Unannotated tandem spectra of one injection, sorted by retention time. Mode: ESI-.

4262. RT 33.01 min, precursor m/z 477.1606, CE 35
Peak m/z;Height %
139.009;100
431.120;16
337.212;14
459.199;4
433.108;3

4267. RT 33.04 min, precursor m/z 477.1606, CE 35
Peak m/z;Height %
138.920;100
337.119;13
431.517;5

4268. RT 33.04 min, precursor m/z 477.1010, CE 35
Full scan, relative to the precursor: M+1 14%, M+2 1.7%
Peak m/z;Height %
138.937;100
337.213;8
140.063;5

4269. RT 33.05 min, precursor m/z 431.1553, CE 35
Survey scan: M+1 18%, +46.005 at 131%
Peak m/z;Height %
149.012;100
299.144;99
191.061;41
179.004;34
413.100;21
387.135;19
250.898;19
130.967;13
221.132;12
385.189;12
208.978;11
332.964;11
142.908;9
136.966;9
293.164;8
160.886;8
275.163;7
301.196;6
321.158;5
281.125;5
309.061;5
297.180;4
188.034;4
232.817;4
274.277;4
203.102;4
353.172;4
170.941;4

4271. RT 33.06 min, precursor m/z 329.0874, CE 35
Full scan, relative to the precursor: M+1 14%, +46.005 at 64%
Peak m/z;Height %
209.022;100
166.990;90
269.081;32
239.158;15
181.062;10
123.036;3

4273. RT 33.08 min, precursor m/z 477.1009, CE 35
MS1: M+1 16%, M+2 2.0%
Peak m/z;Height %
138.896;100
337.138;9
140.031;5

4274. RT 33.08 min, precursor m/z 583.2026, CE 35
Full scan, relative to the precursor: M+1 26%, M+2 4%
Peak m/z;Height %
241.024;100
507.002;48
536.521;30
565.456;27
564.369;20
539.342;20
537.394;16
345.360;13
503.237;11
497.349;11
407.372;10
416.068;9
547.441;8
335.069;7
563.106;7
487.233;7
402.752;6
453.380;5
275.239;5
420.281;5
461.364;4
279.129;4
560.711;4
477.072;4
504.131;3
505.096;3
375.302;3
534.399;3

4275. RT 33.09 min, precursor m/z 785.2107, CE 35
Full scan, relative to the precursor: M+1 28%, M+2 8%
Peak m/z;Height %
763.666;100
741.286;79
757.726;55
753.985;48
767.349;48
695.791;47
697.344;45
360.341;39
499.197;35
643.256;32
361.312;30
696.421;24
699.258;23
609.643;22
766.345;18
525.337;18
486.820;18
775.847;17
617.122;15
623.196;15
462.060;10
495.293;10
445.222;9
637.625;8
751.060;7

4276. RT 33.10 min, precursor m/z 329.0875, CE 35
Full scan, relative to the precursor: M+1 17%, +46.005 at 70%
Peak m/z;Height %
209.092;100
166.982;87
269.067;33
239.115;17
181.072;12

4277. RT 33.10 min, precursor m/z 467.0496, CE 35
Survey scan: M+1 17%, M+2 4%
Peak m/z;Height %
423.124;100
381.158;44
424.119;19
382.239;8
449.116;4

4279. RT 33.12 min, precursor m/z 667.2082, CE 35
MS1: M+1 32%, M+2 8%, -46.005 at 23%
Peak m/z;Height %
649.042;100
623.324;52
647.325;32
604.966;31
390.005;27
499.298;27
307.147;26
621.215;23
359.130;21
620.528;19
549.359;18
657.906;17
274.945;17
505.263;15
305.044;15
633.432;14
543.412;13
547.500;13
645.322;13
640.134;12
563.372;12
603.365;9
419.313;8
515.286;8
615.477;8
491.545;7
391.297;7
235.188;6

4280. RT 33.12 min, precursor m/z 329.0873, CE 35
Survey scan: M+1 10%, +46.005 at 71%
Peak m/z;Height %
166.978;100
208.997;97
269.076;33
239.110;15
181.089;14
122.983;4
151.913;3

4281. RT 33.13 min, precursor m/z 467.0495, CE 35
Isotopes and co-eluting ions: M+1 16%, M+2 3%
Peak m/z;Height %
423.166;100
381.164;44
424.136;22
382.255;9
449.124;3

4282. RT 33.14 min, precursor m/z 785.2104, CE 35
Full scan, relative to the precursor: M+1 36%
Peak m/z;Height %
657.048;100
741.068;78
749.715;57
323.086;55
477.382;49
767.669;45
687.477;42
663.295;40
665.374;39
630.714;36
739.061;36
693.041;32
767.052;31
513.489;30
448.399;29
637.111;28
487.255;27
598.221;24
623.297;23
361.271;22
454.959;17
447.204;17
725.465;16
699.113;16
743.099;13
471.330;11
696.267;11
581.620;10

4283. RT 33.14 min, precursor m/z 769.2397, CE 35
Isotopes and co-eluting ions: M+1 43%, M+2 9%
Peak m/z;Height %
462.229;100
461.205;73
684.029;54
746.015;18
448.487;17
455.363;13
592.282;12
707.556;11
608.712;10
541.452;10
401.981;10
531.065;9
724.859;8
371.163;8
636.263;7
637.589;7
503.117;6
682.462;6
653.628;5
339.046;5
751.948;5
565.289;5
710.598;5
593.132;4
594.224;4
429.069;4
708.408;4
294.219;3

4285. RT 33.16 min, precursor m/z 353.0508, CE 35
Peak m/z;Height %
202.993;100
167.082;48
185.041;44
140.985;32
309.119;10
291.157;8
335.212;5
152.023;4
323.173;4
311.238;4
221.064;3

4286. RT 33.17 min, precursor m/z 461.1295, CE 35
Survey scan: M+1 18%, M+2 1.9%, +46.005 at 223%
Peak m/z;Height %
293.085;100
294.152;47
401.267;29
371.105;24
402.252;24
372.145;17
167.035;14
299.096;14
148.917;10
233.055;9
239.148;8
300.176;8
275.009;8
168.062;7
418.303;7
191.131;6
209.142;6
342.217;4
220.985;4
210.022;4
443.342;4
251.096;3
341.291;3

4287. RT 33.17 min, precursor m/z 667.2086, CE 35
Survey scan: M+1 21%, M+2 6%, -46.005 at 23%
Peak m/z;Height %
543.365;100
631.156;66
620.953;64
623.433;63
499.255;56
651.287;54
633.135;54
531.450;50
649.374;47
629.094;40
505.370;40
563.280;35
648.521;34
425.291;34
455.338;33
493.241;32
609.015;30
537.318;30
235.170;30
581.526;29
613.538;29
551.412;24
494.151;21
533.516;19
442.215;18
433.524;18
483.117;18
516.149;18

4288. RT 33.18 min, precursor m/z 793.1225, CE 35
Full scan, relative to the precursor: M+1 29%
Peak m/z;Height %
441.098;100
351.147;38
749.318;5
707.357;4
350.039;3

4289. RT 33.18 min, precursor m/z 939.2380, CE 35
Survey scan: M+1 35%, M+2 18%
Peak m/z;Height %
477.078;100
920.743;34
509.016;21
347.359;17
697.327;16
770.878;15
387.168;13
711.421;13
549.042;9
321.174;9
579.506;7
504.729;7
713.246;6
644.365;5
894.377;4

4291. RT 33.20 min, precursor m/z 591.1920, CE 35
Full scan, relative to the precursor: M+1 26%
Peak m/z;Height %
411.299;100
461.140;99
573.242;48
179.088;44
531.331;35
547.385;21
518.992;17
349.284;16
401.265;8
429.113;7
473.212;7
235.137;7
174.914;7
293.021;5
555.400;4
393.341;4
337.149;3
560.200;3
490.363;3
511.243;3
559.404;3
331.236;3

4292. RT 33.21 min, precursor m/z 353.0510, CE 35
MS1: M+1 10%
Peak m/z;Height %
203.003;100
167.009;53
184.962;47
140.891;33
309.280;4
335.190;4
291.061;3
323.296;3
151.935;3

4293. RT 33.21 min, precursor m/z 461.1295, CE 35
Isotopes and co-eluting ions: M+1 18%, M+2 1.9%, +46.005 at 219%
Peak m/z;Height %
293.082;100
294.192;32
371.157;25
401.134;23
372.161;20
166.993;18
402.297;17
233.090;12
148.990;11
209.122;8
299.188;8
239.167;6
167.925;5
220.993;4
341.223;4
275.064;4
300.188;4
443.297;4
191.115;3
329.396;3

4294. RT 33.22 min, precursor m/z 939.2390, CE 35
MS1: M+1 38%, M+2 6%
Peak m/z;Height %
920.545;100
921.516;83
890.917;27
859.570;18
771.326;18
822.256;16
907.479;15
682.398;14
895.803;13
523.191;13
603.091;11
815.399;11
895.120;4

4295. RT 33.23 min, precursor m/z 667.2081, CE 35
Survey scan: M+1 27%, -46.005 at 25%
Peak m/z;Height %
623.356;100
649.510;81
543.208;34
643.474;29
587.111;24
564.336;23
413.359;19
515.042;19
499.281;18
489.243;15
557.289;14
379.241;13
537.336;10
449.244;10
498.492;8
485.048;8
513.328;8
631.416;8
648.503;7
521.387;7
637.387;6
580.881;6
445.504;6
607.621;6
461.245;6
210.882;5

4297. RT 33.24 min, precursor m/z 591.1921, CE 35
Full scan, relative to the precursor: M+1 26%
Peak m/z;Height %
461.230;100
411.276;92
573.207;50
179.027;50
531.356;22
547.082;11
349.299;11
366.949;6
293.218;6
401.210;6
429.330;5
235.130;4
451.275;4
175.054;4
415.181;4
537.462;4
337.209;4
519.306;4
511.439;4
423.263;3
393.386;3
446.456;3

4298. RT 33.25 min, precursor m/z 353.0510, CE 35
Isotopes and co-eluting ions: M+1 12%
Peak m/z;Height %
203.076;100
166.991;54
184.998;44
140.933;33
152.081;5
309.212;4
291.112;4

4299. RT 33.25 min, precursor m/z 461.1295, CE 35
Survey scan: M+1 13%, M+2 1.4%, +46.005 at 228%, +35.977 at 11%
Peak m/z;Height %
293.129;100
401.104;36
371.055;29
294.129;28
372.170;21
166.969;21
402.225;14
148.869;11
239.223;10
233.113;9
209.085;7
274.931;7
299.144;7
191.055;5
443.229;5
221.005;3
300.135;3
418.247;3

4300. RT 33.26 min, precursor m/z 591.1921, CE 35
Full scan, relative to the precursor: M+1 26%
Peak m/z;Height %
411.202;100
573.239;61
179.052;52
531.260;32
412.247;17
574.257;15
349.220;12
532.324;11
401.188;9
221.120;9
559.209;8
473.394;8
174.986;7
429.258;6
180.019;6
393.083;6
235.137;6
367.167;5
337.157;4
547.422;4
485.563;3
555.248;3
383.313;3
217.056;3

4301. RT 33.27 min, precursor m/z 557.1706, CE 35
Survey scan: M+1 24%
Peak m/z;Height %
513.377;100
349.166;15
511.137;9
301.281;7
497.249;6
435.423;3

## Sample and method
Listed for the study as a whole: Petroselinum crispum, blank sample
Mass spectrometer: LTQ-FT (Thermo Fisher Scientific)
Sample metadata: treatment: cultivation shelf grown, 15N labeled; tissue: root; cultivar: Paramount; organism: Petroselinum crispum
Study: LC-MS analysis of parsley
Accession: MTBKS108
